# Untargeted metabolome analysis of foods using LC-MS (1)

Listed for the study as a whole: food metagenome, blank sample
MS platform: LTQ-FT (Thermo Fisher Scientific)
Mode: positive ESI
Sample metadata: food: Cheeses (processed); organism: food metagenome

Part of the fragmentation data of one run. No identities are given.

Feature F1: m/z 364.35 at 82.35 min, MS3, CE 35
346.3416 : 2
266.3228 : 100

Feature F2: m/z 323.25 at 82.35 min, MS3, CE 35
305.3368 : 100
287.5208 : 8
281.3441 : 10
273.5129 : 7
267.3755 : 44
247.2375 : 40
245.2153 : 9
227.0544 : 5
225.3714 : 15
223.0713 : 7
213.4117 : 6
204.8859 : 7
197.0398 : 14
191.1305 : 7
185.2450 : 12
169.1333 : 16
156.8438 : 6
152.9031 : 8
145.0387 : 15
133.4974 : 6
123.2439 : 8
106.8429 : 20

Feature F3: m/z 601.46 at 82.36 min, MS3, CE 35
344.5480 : 99
263.4263 : 60
245.0537 : 100

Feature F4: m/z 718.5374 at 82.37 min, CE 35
577.5255 : 100

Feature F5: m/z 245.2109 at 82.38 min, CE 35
234.8974 : 11
227.0403 : 100
217.1309 : 57
207.9555 : 3
203.1823 : 17
199.0979 : 11
196.0615 : 3
161.1037 : 2
151.1666 : 4
120.0363 : 18
119.0522 : 4
110.0983 : 3
69.9279 : 8

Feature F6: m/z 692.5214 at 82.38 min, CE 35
551.5576 : 100
394.0615 : 2

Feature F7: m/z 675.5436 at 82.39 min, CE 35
659.4681 : 4
658.3613 : 8
657.5112 : 100
647.2621 : 4
646.1939 : 4
631.6928 : 3
630.4100 : 4
629.4917 : 7
594.9418 : 6
593.8493 : 13
590.4912 : 5
587.6309 : 4
523.3068 : 3
519.5211 : 5
517.4155 : 5
459.4861 : 3
451.0787 : 4
400.4209 : 3
371.0908 : 9
364.2330 : 4
332.9893 : 4
279.1463 : 3

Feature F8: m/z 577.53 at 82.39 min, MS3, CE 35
521.4323 : 23
503.7538 : 6
361.5616 : 3
313.2748 : 5
267.2358 : 3
265.2621 : 100
247.4668 : 10
239.0592 : 20
221.0803 : 11
177.2701 : 3

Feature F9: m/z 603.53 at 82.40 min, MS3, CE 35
529.6693 : 13
528.6002 : 6
511.3776 : 4
493.8243 : 5
361.6047 : 6
339.3786 : 39
323.6227 : 3
321.4265 : 10
316.9506 : 3
307.2667 : 6
303.2357 : 6
275.2436 : 5
265.2666 : 100
251.2698 : 5
247.2327 : 36
237.2619 : 3
203.3207 : 5
191.1549 : 6

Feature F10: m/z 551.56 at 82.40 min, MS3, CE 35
313.6284 : 100
267.2424 : 16
211.1176 : 80

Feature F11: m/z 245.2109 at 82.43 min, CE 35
228.7487 : 4
228.0430 : 11
227.0920 : 63
217.1739 : 93
199.9998 : 3
198.9600 : 21
188.9139 : 2
181.2354 : 9
167.8548 : 3
161.0598 : 3
147.0030 : 3
133.0311 : 6
131.9293 : 11
131.1722 : 8
119.9851 : 100
104.9409 : 4
85.9941 : 38

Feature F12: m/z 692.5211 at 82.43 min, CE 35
551.6479 : 100
550.9549 : 8

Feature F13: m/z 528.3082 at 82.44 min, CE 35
510.3377 : 100
509.6527 : 8
492.6755 : 4
467.4672 : 8
387.4114 : 46
319.8241 : 5
295.2274 : 4
155.2002 : 4

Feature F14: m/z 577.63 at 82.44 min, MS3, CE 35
559.6201 : 2
523.8023 : 2
503.2841 : 11
501.5737 : 3
340.2925 : 5
323.3674 : 11
321.4924 : 13
313.4464 : 12
297.5101 : 4
293.3083 : 2
265.2549 : 100
247.3421 : 44
239.1277 : 29
221.1798 : 9
219.1524 : 5
191.2558 : 8
183.1118 : 3
173.1362 : 4
165.0019 : 2

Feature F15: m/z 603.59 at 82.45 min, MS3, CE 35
529.5679 : 24
365.7995 : 2
339.3281 : 35
323.4623 : 6
321.4771 : 6
283.2841 : 5
265.2879 : 100
247.2345 : 35
231.1327 : 2
202.1616 : 5
189.0279 : 5
179.1322 : 3

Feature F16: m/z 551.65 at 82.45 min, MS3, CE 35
267.4043 : 53
239.2952 : 23
238.6611 : 46
211.0560 : 100

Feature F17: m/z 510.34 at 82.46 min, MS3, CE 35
467.3078 : 100
439.4958 : 19
430.2533 : 3
401.3939 : 7
388.3307 : 12
356.4863 : 59
313.1915 : 59
295.4626 : 22
285.5894 : 13
213.2398 : 3
177.1423 : 16
154.9117 : 33

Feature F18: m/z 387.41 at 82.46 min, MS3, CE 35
369.4465 : 53
295.1808 : 75
249.2768 : 38
231.2602 : 65
225.4461 : 16
219.2583 : 47
217.3651 : 87
181.1040 : 49
177.1094 : 53
172.9639 : 100
171.1852 : 42
169.1293 : 28
163.2724 : 23
161.0876 : 45
159.0666 : 48
157.1770 : 46
149.0084 : 47
145.0795 : 47
140.7923 : 41
132.9035 : 56
120.5122 : 88
117.3888 : 65

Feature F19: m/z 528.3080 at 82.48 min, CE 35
510.3313 : 100
467.5720 : 7
387.3711 : 60

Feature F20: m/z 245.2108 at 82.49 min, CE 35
228.0843 : 21
227.0141 : 91
217.0385 : 100
203.1196 : 4
200.1676 : 9
199.1997 : 19
185.0803 : 8
183.0424 : 2
181.1117 : 12
147.1550 : 5
134.8431 : 4
132.0018 : 9
120.0264 : 74
85.9558 : 40

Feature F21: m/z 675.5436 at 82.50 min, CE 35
658.2259 : 20
657.3240 : 100
643.5469 : 23
639.3333 : 12
617.5639 : 5
598.4433 : 5
588.4500 : 20
587.3149 : 19
512.9025 : 33
487.4050 : 15
477.5293 : 17
473.1530 : 13
465.7274 : 5
444.7687 : 7
422.7216 : 15
411.4615 : 20
403.3046 : 8
399.3662 : 23
394.4368 : 9
362.3633 : 24
331.1557 : 24
328.2116 : 14

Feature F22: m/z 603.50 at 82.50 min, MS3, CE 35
529.5714 : 47
339.4194 : 35
337.3445 : 16
323.0823 : 7
303.4086 : 14
283.1527 : 17
279.3425 : 13
265.4036 : 100
248.5257 : 9
247.3513 : 13
183.1574 : 5

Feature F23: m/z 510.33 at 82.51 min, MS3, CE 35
491.7198 : 35
467.3431 : 70
356.4279 : 38
320.0092 : 7
313.3517 : 100
295.3113 : 31
285.2269 : 18
270.7133 : 7
229.2256 : 13
215.2121 : 24
203.1537 : 23
199.2232 : 22
161.0060 : 8
157.2995 : 14

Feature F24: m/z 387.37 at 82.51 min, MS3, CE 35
313.1975 : 100
299.4336 : 55
297.2446 : 24
291.3169 : 36
237.0560 : 25
229.1340 : 46
227.2677 : 56
225.3819 : 54
213.3065 : 41
211.0435 : 70
201.2171 : 86
199.1987 : 55
187.0535 : 29
183.0295 : 30
173.3046 : 51
171.3687 : 25
158.9625 : 75
157.1232 : 33
155.6026 : 75
147.1062 : 30
130.9166 : 48
129.0640 : 31

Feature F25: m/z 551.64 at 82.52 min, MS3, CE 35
254.4370 : 19
239.1487 : 100
211.1147 : 24
193.3966 : 19
191.2499 : 10

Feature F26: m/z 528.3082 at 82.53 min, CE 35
510.2548 : 100
486.7966 : 2
467.3912 : 4
387.3853 : 55
313.3043 : 4
295.1995 : 2

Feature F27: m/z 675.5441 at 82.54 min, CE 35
659.2441 : 11
657.1630 : 100
631.5964 : 24
626.4782 : 30
601.5250 : 38
594.2072 : 92
560.2050 : 13
483.3831 : 23
444.5203 : 64
377.4031 : 31
336.2626 : 35
332.0243 : 42

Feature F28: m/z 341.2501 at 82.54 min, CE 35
323.3579 : 100
305.2511 : 3
247.3032 : 4
231.1481 : 3
161.1919 : 2
149.0589 : 2
147.0577 : 2

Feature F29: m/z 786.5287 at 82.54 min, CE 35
698.9122 : 5
688.4044 : 2
658.6297 : 2
601.6368 : 100
600.9569 : 5
590.7498 : 3

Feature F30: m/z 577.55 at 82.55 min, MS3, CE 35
503.7452 : 19
361.6084 : 19
339.2755 : 21
265.5215 : 59
257.6067 : 14
239.1812 : 65
237.1580 : 100
219.4174 : 19
178.7820 : 21

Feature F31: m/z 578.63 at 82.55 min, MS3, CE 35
522.8495 : 9
516.4390 : 6
322.2923 : 100
307.5107 : 11
265.7259 : 52
249.2981 : 11
239.3314 : 25
238.5598 : 11
237.1108 : 6
220.4209 : 11
204.9915 : 24
169.8320 : 12
164.6654 : 36
162.7993 : 11
158.1748 : 12

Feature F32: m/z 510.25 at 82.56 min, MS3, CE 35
493.3715 : 10
467.3903 : 100
440.1206 : 6
404.0737 : 10
388.0552 : 6
371.2693 : 22
356.3015 : 23
320.1637 : 7
313.5081 : 16
312.8924 : 26
295.3673 : 10
266.0616 : 6
243.4126 : 8
231.2645 : 21
229.0553 : 15
211.1232 : 7
205.3267 : 5
199.3826 : 14
170.9477 : 12
163.1584 : 11
155.4519 : 12
149.0461 : 10

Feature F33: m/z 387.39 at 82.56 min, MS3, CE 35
369.3803 : 27
313.2216 : 50
299.1090 : 39
294.9932 : 40
293.4360 : 32
291.4984 : 27
269.3929 : 24
261.2016 : 31
227.2938 : 32
213.4754 : 25
203.6016 : 40
200.8869 : 100
198.1078 : 29
197.0177 : 60
172.7994 : 32
171.2148 : 31
165.1020 : 29
163.3448 : 42
145.0618 : 62
131.1891 : 38
120.9520 : 38
117.1074 : 89

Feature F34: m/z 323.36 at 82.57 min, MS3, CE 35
305.3281 : 100
303.4700 : 8
285.3767 : 19
267.1673 : 17
265.1061 : 5
251.3239 : 5
247.1339 : 18
245.3748 : 47
241.3974 : 6
227.3167 : 20
224.9932 : 5
203.2994 : 15
199.3245 : 5
171.0025 : 15
168.8951 : 7
155.0654 : 10
143.0495 : 6
135.0821 : 19
125.0085 : 4
111.0105 : 6
105.1461 : 6
99.2056 : 9

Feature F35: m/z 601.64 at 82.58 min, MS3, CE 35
542.8275 : 17
508.8539 : 19
341.5393 : 39
319.4099 : 42
317.4431 : 17
265.1833 : 47
263.3591 : 99
247.5577 : 100
235.2816 : 87
208.9331 : 94

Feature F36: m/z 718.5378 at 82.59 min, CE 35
578.6407 : 91
577.5847 : 100

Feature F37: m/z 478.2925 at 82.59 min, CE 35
460.3226 : 100
436.0177 : 2
416.9966 : 3
337.3164 : 58
263.2431 : 4

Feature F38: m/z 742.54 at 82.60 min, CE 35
700.5543 : 4
613.6511 : 4
601.6589 : 100
601.0419 : 6
599.8129 : 4
496.2842 : 5
431.1948 : 4

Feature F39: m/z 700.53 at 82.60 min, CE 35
683.3680 : 4
682.3630 : 6
575.6985 : 4
364.3759 : 100
337.3569 : 18
326.1643 : 4
266.3071 : 13

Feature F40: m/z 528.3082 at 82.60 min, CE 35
511.3384 : 97
510.2266 : 100
468.2543 : 8
467.2672 : 7
388.3127 : 41
387.3287 : 49
357.3625 : 3
314.2708 : 5
313.3047 : 4
295.3481 : 2

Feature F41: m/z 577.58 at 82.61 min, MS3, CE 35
342.5471 : 11
293.4282 : 11
265.3838 : 100
247.2835 : 9
239.2081 : 4
237.3638 : 25
235.1354 : 8
222.8902 : 18
220.9154 : 4
178.7606 : 8

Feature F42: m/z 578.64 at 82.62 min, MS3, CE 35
504.5591 : 19
420.3266 : 21
324.5359 : 21
322.4695 : 34
314.7049 : 51
266.2714 : 100
265.0927 : 47
251.3448 : 21
246.1465 : 71
239.3407 : 21
191.2175 : 41

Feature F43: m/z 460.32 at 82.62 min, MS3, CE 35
442.5835 : 17
417.5659 : 100
306.3073 : 54
301.0681 : 13
263.0943 : 83
244.9138 : 46
197.9095 : 23
175.1295 : 54

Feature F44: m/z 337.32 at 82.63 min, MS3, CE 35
319.3562 : 100
307.2114 : 23
301.1122 : 9
277.4232 : 30
263.3151 : 77
249.3402 : 55
247.3173 : 10
245.1862 : 39
223.3135 : 13
189.2861 : 29
183.0756 : 20
181.1077 : 17
171.0480 : 25
163.2406 : 26
149.1767 : 17
147.0455 : 14
137.2127 : 24
133.0631 : 10
130.7880 : 16
127.0204 : 8
123.2203 : 17
107.2766 : 35

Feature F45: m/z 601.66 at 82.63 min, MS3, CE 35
539.7239 : 65
527.9442 : 20
509.5955 : 62
337.5453 : 50
319.1185 : 15
317.2206 : 30
285.2582 : 84
265.1687 : 25
263.3410 : 16
189.2511 : 100

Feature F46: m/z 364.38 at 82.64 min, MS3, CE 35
266.4120 : 100

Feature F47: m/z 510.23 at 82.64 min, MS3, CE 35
467.3897 : 39
428.5338 : 24
374.0248 : 40
356.3416 : 43
313.2164 : 100
215.0977 : 39
147.0253 : 25

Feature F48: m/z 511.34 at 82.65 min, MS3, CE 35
413.5563 : 32
398.2902 : 26
388.6508 : 30
361.7267 : 100
357.4114 : 86
333.3870 : 66
314.2349 : 100
313.2979 : 50
215.6849 : 26

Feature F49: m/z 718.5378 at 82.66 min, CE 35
578.6216 : 51
577.5507 : 100

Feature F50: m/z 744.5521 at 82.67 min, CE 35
604.6446 : 100
603.5639 : 12
547.2126 : 2

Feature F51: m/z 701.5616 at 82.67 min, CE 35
683.2559 : 49
666.4022 : 3
641.5867 : 16
609.5351 : 13
576.7239 : 8
490.2521 : 5
459.3047 : 5
365.4500 : 22
364.3370 : 100
353.2354 : 21
338.2907 : 16
337.3800 : 4
329.2084 : 14
267.3183 : 17

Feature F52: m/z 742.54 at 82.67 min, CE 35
694.0259 : 3
688.8587 : 5
643.0633 : 4
601.5019 : 100
577.2383 : 4
308.3001 : 2

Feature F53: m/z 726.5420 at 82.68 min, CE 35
709.3876 : 28
708.4200 : 26
680.5300 : 4
665.2095 : 2
601.4888 : 64
597.3492 : 2
585.5373 : 16
391.1349 : 4
390.3857 : 100
383.4473 : 2
365.3811 : 3
364.4154 : 43
363.8078 : 17
337.3688 : 12
292.3060 : 9
266.3348 : 8
256.7797 : 2

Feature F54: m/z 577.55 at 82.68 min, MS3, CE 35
503.9210 : 54
503.3004 : 33
325.3453 : 19
321.2076 : 49
312.4733 : 8
279.2601 : 26
267.1804 : 39
265.3288 : 100
249.2152 : 18
247.1989 : 51
239.2801 : 74
238.6080 : 78
237.2134 : 64
223.3622 : 86
221.1354 : 17
165.2840 : 14

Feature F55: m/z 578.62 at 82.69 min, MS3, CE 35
503.5534 : 37
321.6727 : 18
314.0690 : 10
313.4338 : 8
295.8654 : 13
265.2632 : 100
240.1022 : 20
237.3695 : 96
236.2805 : 14
210.1825 : 9
207.1358 : 15
180.8470 : 7
166.6798 : 5

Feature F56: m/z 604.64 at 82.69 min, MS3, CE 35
548.4556 : 14
530.6457 : 53
427.7540 : 14
373.5391 : 15
361.7183 : 5
340.4410 : 17
339.5382 : 13
322.1036 : 14
321.2987 : 7
266.3517 : 68
265.1774 : 100
248.4607 : 21
247.2779 : 9
238.1956 : 7
219.0223 : 13
214.2513 : 14

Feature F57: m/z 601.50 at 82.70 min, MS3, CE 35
404.0385 : 50
393.0326 : 29
375.9097 : 55
350.4102 : 72
345.3550 : 68
335.5466 : 63
317.4079 : 66
271.1427 : 33
265.5681 : 77
263.2792 : 85
247.1794 : 49
245.2440 : 100
207.0393 : 46
177.3399 : 62

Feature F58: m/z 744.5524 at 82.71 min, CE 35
604.6315 : 100
603.4470 : 7

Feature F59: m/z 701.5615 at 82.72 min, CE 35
683.6049 : 18
682.7928 : 10
618.8474 : 3
576.6186 : 4
569.5013 : 3
495.3618 : 3
443.1877 : 2
390.0094 : 2
365.3153 : 42
364.2947 : 100
338.3289 : 14
337.3335 : 13

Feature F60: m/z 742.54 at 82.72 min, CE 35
706.2083 : 3
601.5164 : 100
496.2645 : 2
478.3989 : 2
